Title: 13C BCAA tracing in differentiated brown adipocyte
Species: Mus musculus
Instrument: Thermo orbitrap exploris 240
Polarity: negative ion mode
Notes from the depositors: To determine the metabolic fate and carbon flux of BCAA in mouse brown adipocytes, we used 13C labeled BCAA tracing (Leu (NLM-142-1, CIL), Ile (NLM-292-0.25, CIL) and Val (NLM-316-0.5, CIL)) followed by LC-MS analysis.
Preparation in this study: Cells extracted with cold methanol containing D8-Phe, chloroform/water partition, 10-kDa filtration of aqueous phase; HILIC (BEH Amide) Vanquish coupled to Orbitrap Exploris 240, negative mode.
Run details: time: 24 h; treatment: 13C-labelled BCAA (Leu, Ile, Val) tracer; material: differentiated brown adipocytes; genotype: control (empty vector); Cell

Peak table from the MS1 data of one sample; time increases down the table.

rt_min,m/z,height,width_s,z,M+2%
6.34,371.119,1.1e5,4,-,-
6.34,75.036,1.0e5,23,-,-
6.34,215.104,8.1e4,3,-,-
6.34,138.042,7.3e4,7,-,-
6.35,374.094,9.9e5,3,1,-
6.35,130.051,3.4e5,3,-,-
6.35,272.019,2.3e5,7,-,-
6.35,207.064,1.9e5,7,-,-
6.35,253.039,1.8e5,3,-,-
6.35,230.008,1.4e5,6,-,-
6.35,312.011,1.3e5,7,-,-
6.35,311.099,1.2e5,6,-,-
6.35,190.037,1.2e5,7,-,-
6.35,361.009,1.1e5,4,-,-
6.35,112.015,1.0e5,7,-,-
6.35,133.014,9.8e4,7,-,-
6.35,183.064,8.3e4,7,-,-
6.37,172.958,6.1e5,4,-,-
6.37,194.906,4.3e5,3,-,-
6.37,315.081,3.6e5,3,1,-
6.37,235.954,2.1e5,3,-,-
6.37,116.929,2.0e5,4,-,-
6.37,123.902,1.9e5,6,-,-
6.37,114.020,1.9e5,3,-,-
6.37,203.029,1.5e5,3,-,-
6.37,94.981,1.4e5,6,-,-
6.37,213.017,1.4e5,4,-,-
6.37,288.062,1.2e5,2,-,-
6.37,114.936,1.2e5,7,-,-
6.37,246.059,1.2e5,2,-,-
6.37,197.043,1.1e5,3,-,-
6.37,126.905,9.9e4,23,-,-
6.37,240.036,9.3e4,3,-,-
6.37,278.001,9.3e4,2,-,-
6.37,232.979,8.1e4,3,-,-
6.37,125.900,8.0e4,5,-,-
6.37,154.947,7.8e4,3,-,-
6.38,195.051,7.1e5,4,-,-
6.38,115.004,2.4e5,3,-,-
6.39,224.023,7.4e5,3,-,-
6.39,204.971,2.3e5,3,-,-
6.39,142.996,2.0e5,2,-,-
6.41,252.047,8.0e5,6,-,-
6.41,143.991,7.8e5,8,-,-
6.41,119.017,7.5e5,4,-,-
6.41,237.062,3.6e5,7,-,-
6.41,316.050,3.5e5,5,-,-
6.42,334.050,1.0e6,3,-,-
6.42,223.014,9.7e5,5,-,-
6.42,498.056,9.1e5,5,-,-
6.42,416.052,8.8e5,4,-,-
6.42,122.022,7.6e5,9,-,-
6.42,171.027,7.0e5,6,-,-
6.42,586.975,6.8e5,7,-,-
6.42,580.059,6.1e5,5,-,-
6.42,141.023,5.9e5,8,-,-
6.42,202.071,5.5e5,6,-,-
6.42,203.086,5.0e5,6,-,-
6.42,662.062,4.9e5,3,-,-
6.42,721.960,4.3e5,7,-,-
6.42,239.077,4.2e5,3,-,-
6.42,223.011,3.4e5,6,-,-
6.42,639.956,3.3e5,7,-,-
6.42,647.972,2.9e5,8,-,-
6.42,127.997,2.6e5,6,-,-
6.42,658.976,2.5e5,7,-,-
6.42,494.995,2.3e5,6,-,-
6.42,194.989,2.3e5,7,-,-
6.42,82.003,1.9e5,5,-,-
6.42,182.013,1.8e5,8,-,-
6.44,124.002,1.1e6,7,-,-
6.44,619.020,9.7e5,4,-,-
6.44,844.964,8.0e5,5,-,-
6.44,553.988,7.7e5,6,-,-
6.44,838.544,6.9e5,5,2,-
6.44,797.544,5.5e5,3,-,-
6.44,545.973,5.4e5,7,-,-
6.44,534.494,4.8e5,5,2,-
6.44,512.987,4.7e5,6,2,-
6.44,803.963,4.6e5,5,-,-
6.44,874.487,4.5e5,4,-,-
6.44,76.256,3.9e5,3,-,-
6.44,688.974,3.4e5,8,-,-
6.44,96.757,3.3e5,4,-,-
6.44,413.002,2.6e5,5,-,-
6.44,403.000,2.5e5,5,-,-
6.44,320.997,2.4e5,7,-,-
6.44,740.980,2.3e5,5,-,-
6.44,485.003,2.2e5,7,-,-
6.44,478.975,2.0e5,5,-,-
6.44,642.981,1.9e5,5,-,-
6.44,248.997,1.8e5,7,-,-
6.44,335.034,1.4e5,6,-,-
6.45,553.012,9.2e5,5,-,-
6.45,604.015,9.0e5,3,-,-
6.45,850.526,8.2e5,3,-,-
6.45,686.519,8.0e5,3,-,-
6.45,780.503,7.7e5,4,-,-
6.45,203.074,7.6e5,5,-,-
6.45,727.521,7.4e5,3,2,-
6.45,756.542,6.5e5,3,-,-
6.45,79.450,6.1e5,3,-,-
6.45,792.484,5.4e5,5,-,-
6.45,701.023,4.8e5,3,-,-
6.45,778.992,4.8e5,5,-,-
6.45,635.015,4.6e5,5,-,-
6.45,885.966,4.5e5,4,-,-
6.45,669.479,4.4e5,4,-,-
6.45,73.000,3.9e5,3,-,-
6.45,751.482,3.6e5,6,-,-
6.45,833.485,2.9e5,4,-,-
6.45,628.477,2.9e5,6,-,-
6.45,673.028,2.7e5,5,-,-
6.45,253.031,2.7e5,5,-,-
6.45,224.027,2.5e5,5,-,-
6.45,822.982,2.3e5,4,-,-
6.45,116.973,2.3e5,6,-,-
6.45,155.033,2.1e5,7,-,-
6.45,567.007,1.9e5,4,-,-
6.47,873.985,9.8e5,3,-,-
6.47,739.501,9.2e5,3,2,-
6.47,627.976,7.9e5,5,-,-
6.47,768.522,7.9e5,3,-,-
6.47,821.504,7.8e5,3,2,-
6.47,594.990,6.9e5,5,-,-
6.47,879.546,6.2e5,3,2,-
6.47,635.991,6.1e5,5,-,-
6.47,203.087,5.7e5,4,-,-
6.47,696.989,4.7e5,8,-,-
6.47,331.000,3.6e5,5,-,-
6.47,860.996,2.3e5,5,-,-
6.47,815.943,1.7e5,6,-,-
6.47,640.457,1.6e5,7,-,-
6.47,560.978,1.6e5,5,-,-
6.47,763.463,1.5e5,7,-,-
6.47,396.971,1.4e5,6,-,-
6.48,680.958,7.5e5,7,-,-
6.48,614.986,6.9e5,7,-,-
6.48,762.961,6.5e5,7,-,-
6.48,532.983,6.3e5,8,-,-
6.48,468.045,4.0e5,3,-,-
6.48,504.971,3.0e5,7,-,-
6.48,587.476,2.8e5,6,-,-
6.48,606.971,2.4e5,7,-,-
6.48,141.027,1.9e5,8,-,-
6.49,155.002,1.0e6,5,-,-
6.49,304.039,5.4e5,3,-,-
6.49,450.980,4.9e5,14,-,-
6.49,386.042,4.4e5,3,-,-
6.49,598.955,3.8e5,3,-,-
6.49,222.036,3.3e5,4,-,-
6.49,233.087,2.9e5,4,-,-
6.49,557.953,2.0e5,3,-,-
6.49,72.009,2.0e5,3,-,-
6.49,524.968,1.8e5,4,-,-
6.49,659.953,1.7e5,3,-,-
6.49,140.033,9.5e4,5,-,-
6.51,281.108,8.8e5,8,-,-
6.51,165.040,7.5e5,3,-,-
6.51,368.976,4.8e5,12,-,-
6.51,142.996,3.0e5,9,-,-
6.51,74.025,3.0e5,5,-,-
6.51,158.043,2.8e5,4,-,-
6.51,292.016,2.2e5,3,-,-
6.51,704.919,1.6e5,3,-,-
6.51,154.947,1.5e5,3,-,-
6.51,463.969,1.1e5,3,-,-
6.51,475.951,9.2e4,6,-,-
6.51,173.957,9.2e4,3,-,-
6.52,112.986,8.4e5,15,-,-
6.52,141.014,6.3e5,3,-,-
6.52,204.971,3.1e5,11,-,-
6.52,202.033,1.7e5,8,-,-
6.52,521.102,1.1e5,3,-,-
6.52,114.936,1.0e5,6,-,-
6.52,487.931,9.2e4,4,-,-
6.52,495.947,9.1e4,4,-,-
6.52,548.929,9.0e4,3,-,-
6.52,220.119,7.3e4,3,-,-
6.54,286.974,3.0e5,11,-,-
6.54,434.948,2.5e5,9,-,-
6.54,622.916,1.3e5,6,-,-
6.54,120.029,1.3e5,3,-,-
6.54,270.943,1.1e5,9,-,-
6.54,100.986,9.4e4,6,-,-
6.54,540.913,8.8e4,6,-,-
6.54,507.927,7.7e4,6,-,-
6.55,165.019,6.3e5,3,1,-
6.55,556.944,7.6e4,9,-,-
6.57,155.002,6.3e5,4,-,-
6.57,352.945,1.6e5,11,-,-
6.57,105.010,7.3e4,2,-,-
6.59,265.083,2.9e5,5,1,-
6.61,120.029,2.6e5,7,1,-
6.62,172.958,1.1e6,5,-,-
6.62,156.028,7.8e5,3,1,-
6.62,292.016,3.2e5,5,-,-
6.62,94.981,3.1e5,4,-,-
6.62,193.035,2.3e5,6,-,-
6.62,309.040,2.2e5,4,-,-
6.62,123.902,2.0e5,12,-,-
6.62,196.994,1.7e5,7,-,-
6.62,247.990,1.6e5,4,-,-
6.62,521.102,1.5e5,4,1,-
6.62,232.979,1.5e5,5,-,-
6.62,150.042,1.3e5,6,-,-
6.62,101.981,1.2e5,11,-,-
6.62,173.957,1.1e5,5,-,-
6.62,159.002,1.1e5,3,-,-
6.62,207.064,1.0e5,4,-,-
6.62,232.925,1.0e5,6,-,-
6.62,181.048,1.0e5,17,-,-
6.62,112.015,9.2e4,7,-,-
6.62,296.099,9.1e4,6,-,-
6.62,398.178,9.0e4,6,-,-
6.62,238.031,8.4e4,3,-,-
6.62,114.017,7.9e4,4,-,-
6.62,215.065,7.6e4,4,-,-
6.63,155.002,6.9e5,11,-,-
6.63,101.024,3.6e5,4,-,-
6.63,154.947,1.7e5,5,-,-
6.63,114.936,1.3e5,4,-,-
6.63,216.099,1.1e5,3,-,-
6.63,126.905,1.1e5,21,-,-
6.63,125.900,8.9e4,7,-,-
6.63,316.061,7.4e4,2,-,-
6.65,145.014,7.6e5,4,-,-
6.65,235.954,2.3e5,16,-,-
6.65,395.178,9.6e4,5,-,-
6.66,302.073,3.2e5,5,-,-
6.66,131.046,1.5e5,4,-,-
6.66,246.059,8.5e4,18,-,-
6.66,313.931,8.2e4,12,-,-
6.67,315.081,1.0e5,13,-,-
6.67,170.043,9.0e4,6,-,-
6.69,166.996,7.6e5,4,1,-
6.69,248.999,6.6e5,4,1,10
6.69,115.040,5.4e5,4,-,-
6.69,335.000,2.7e5,3,-,-
6.69,356.981,2.6e5,4,1,15
6.69,229.992,2.4e5,3,-,-
6.69,288.992,2.3e5,4,1,-
6.69,313.018,2.0e5,3,-,-
6.69,332.992,1.8e5,2,-,-
6.69,245.047,1.7e5,4,-,-
6.69,227.937,1.7e5,4,-,-
6.69,370.994,1.5e5,6,1,18
6.69,404.104,1.4e5,3,-,-
6.69,71.050,1.3e5,3,-,-
6.69,344.975,1.2e5,3,-,-
6.69,413.005,1.2e5,6,-,-
6.69,266.999,1.1e5,3,-,-
6.69,116.043,1.0e5,3,-,-
6.69,438.984,9.3e4,4,-,-
6.69,495.008,8.5e4,5,-,-
6.69,436.966,8.3e4,7,-,-
6.69,354.963,7.9e4,5,-,-
6.69,401.130,7.4e4,4,-,-
6.69,227.017,7.3e4,4,-,-
6.70,121.089,2.9e5,7,-,-
6.70,331.003,2.4e5,4,1,9
6.72,335.067,1.1e5,3,-,-
6.72,143.035,1.1e5,3,-,-
6.73,161.046,1.0e6,5,1,28
6.73,99.006,4.7e5,9,-,-
6.73,164.056,1.9e5,5,-,-
6.73,166.062,1.7e5,5,-,-
6.73,228.064,1.2e5,3,-,-
6.73,272.883,1.1e5,14,-,-
6.73,203.056,9.2e4,3,-,-
6.74,194.906,7.2e5,16,-,-
6.74,164.039,3.5e5,6,-,-
6.74,246.042,7.6e4,4,-,-
6.76,116.929,3.0e5,18,-,-
6.76,195.906,1.1e5,16,-,-
6.76,236.953,1.0e5,18,-,-
6.77,115.003,3.0e5,3,-,-
6.77,241.093,1.2e5,4,-,-
6.78,161.009,2.8e5,3,-,-
6.78,308.099,1.8e5,4,1,-
6.78,189.088,1.2e5,3,-,-
6.80,313.113,1.1e6,3,1,16
6.80,146.065,7.4e5,3,1,12
6.80,88.040,7.4e5,8,-,-
6.80,188.056,5.8e5,3,1,-
6.80,147.069,5.8e5,3,1,-
6.80,249.047,4.0e5,6,1,-
6.80,167.044,3.6e5,5,1,9
6.80,309.068,3.3e5,4,1,8
6.80,190.063,3.0e5,3,-,-
6.80,319.027,2.6e5,4,-,-
6.80,127.051,2.4e5,3,-,-
6.80,218.150,2.3e5,3,-,-
6.80,331.050,1.9e5,6,1,-
6.80,395.116,1.8e5,3,-,-
6.80,286.102,1.5e5,5,1,-
6.80,215.140,1.5e5,4,-,-
6.80,391.071,1.4e5,6,1,-
6.80,289.040,1.3e5,7,-,-
6.80,335.095,1.2e5,3,-,-
6.80,128.035,1.1e5,6,-,-
6.80,413.053,9.9e4,6,1,-
6.80,477.119,9.2e4,4,-,-
6.80,417.098,8.6e4,4,-,-
6.80,371.042,8.5e4,6,-,-
6.81,119.035,3.7e5,6,-,-
6.81,197.007,1.5e5,4,-,-
6.84,189.013,5.6e5,4,-,-
6.84,278.001,2.4e5,5,-,-
6.84,272.087,2.2e5,3,1,-
6.84,231.060,1.8e5,3,-,-
6.85,101.024,1.1e6,4,-,-
6.85,186.038,2.8e5,4,-,-
6.87,102.028,7.1e5,2,-,-
6.87,218.067,2.9e5,3,-,-
6.87,131.046,2.0e5,3,-,-
6.87,277.054,7.4e4,3,-,-
6.88,182.997,2.4e5,3,-,-
6.89,137.058,4.0e5,3,-,-
6.89,139.038,2.6e5,6,-,-
6.89,145.051,2.0e5,5,-,-
6.89,287.013,1.1e5,7,1,-
6.89,284.976,1.0e5,3,-,-
6.89,205.037,9.9e4,3,-,-
6.89,91.040,8.5e4,5,-,-
6.91,203.030,6.5e5,4,-,-
6.91,269.002,5.2e5,4,1,18
6.91,295.043,3.4e5,4,1,10
6.91,205.009,2.9e5,6,1,10
6.91,244.940,2.1e5,4,1,-
6.91,138.062,1.2e5,3,-,-
6.91,349.025,1.1e5,3,-,-
6.91,146.994,1.1e5,3,-,-
6.91,317.025,1.0e5,4,-,-
6.91,219.004,1.0e5,3,-,-
6.91,331.072,9.5e4,6,-,-
6.91,247.020,9.2e4,3,-,-
6.91,312.992,9.1e4,3,-,-
6.91,443.141,9.0e4,5,-,-
6.91,285.033,7.4e4,3,-,-
6.92,214.049,1.8e5,3,-,-
6.92,245.002,1.5e5,7,-,-
6.92,142.012,1.2e5,7,-,-
6.95,120.029,1.7e5,5,-,-
6.96,73.030,6.7e5,7,1,3
6.96,131.035,2.9e5,4,-,-
6.96,99.009,1.6e5,5,-,-
6.96,221.004,1.3e5,4,1,-
6.96,303.008,7.6e4,3,-,-
6.98,112.986,6.6e5,3,-,-
6.99,242.080,5.1e5,4,-,-
6.99,119.035,4.2e5,7,-,-
6.99,253.010,2.9e5,4,-,-
6.99,400.099,1.1e5,4,-,-
6.99,480.123,9.8e4,4,-,-
6.99,324.051,9.5e4,3,-,-
6.99,338.099,9.3e4,3,-,-
6.99,420.102,8.7e4,3,-,-
6.99,302.101,7.6e4,3,-,-
7.00,330.077,7.6e5,3,1,10
7.00,154.062,4.4e5,7,-,-
7.00,104.035,2.4e5,7,-,-
7.00,398.119,2.2e5,5,-,-
7.00,171.006,1.2e5,4,-,-
7.02,193.035,1.0e6,5,-,-
7.02,278.001,1.4e5,7,-,-
7.02,232.979,9.6e4,7,-,-
7.02,200.054,7.7e4,7,-,-
7.03,146.966,7.0e5,7,-,-
7.03,194.906,4.2e5,7,-,-
7.03,235.954,2.6e5,7,-,-
7.03,143.991,9.2e4,8,-,-
7.03,313.931,7.6e4,3,-,-
7.03,236.953,7.4e4,7,-,-
7.05,223.020,6.2e5,9,-,-
7.05,506.136,1.7e5,3,-,-
7.06,318.077,1.1e6,3,-,-
7.06,130.023,4.6e5,4,-,-
7.06,131.026,3.4e5,3,-,-
7.06,103.040,2.5e5,4,-,-
7.06,116.929,2.3e5,13,-,-
7.07,217.003,6.5e5,9,-,-
7.07,118.051,6.1e5,10,-,-
7.07,340.058,5.5e5,3,-,-
7.07,200.033,3.7e5,4,-,-
7.07,251.015,3.1e5,3,-,-
7.07,305.023,2.9e5,7,-,-
7.07,173.093,2.7e5,3,-,-
7.07,131.046,2.4e5,4,-,-
7.07,334.126,2.4e5,4,-,-
7.07,463.093,2.2e5,4,-,-
7.07,321.080,2.1e5,4,-,-
7.07,169.012,2.1e5,3,-,-
7.07,135.981,1.9e5,6,-,-
7.07,85.029,1.8e5,5,-,-
7.07,299.006,1.7e5,6,-,-
7.07,406.129,1.2e5,5,-,-
7.07,387.026,1.2e5,10,-,-
7.07,258.982,1.1e5,5,-,-
7.07,164.039,1.1e5,3,-,-
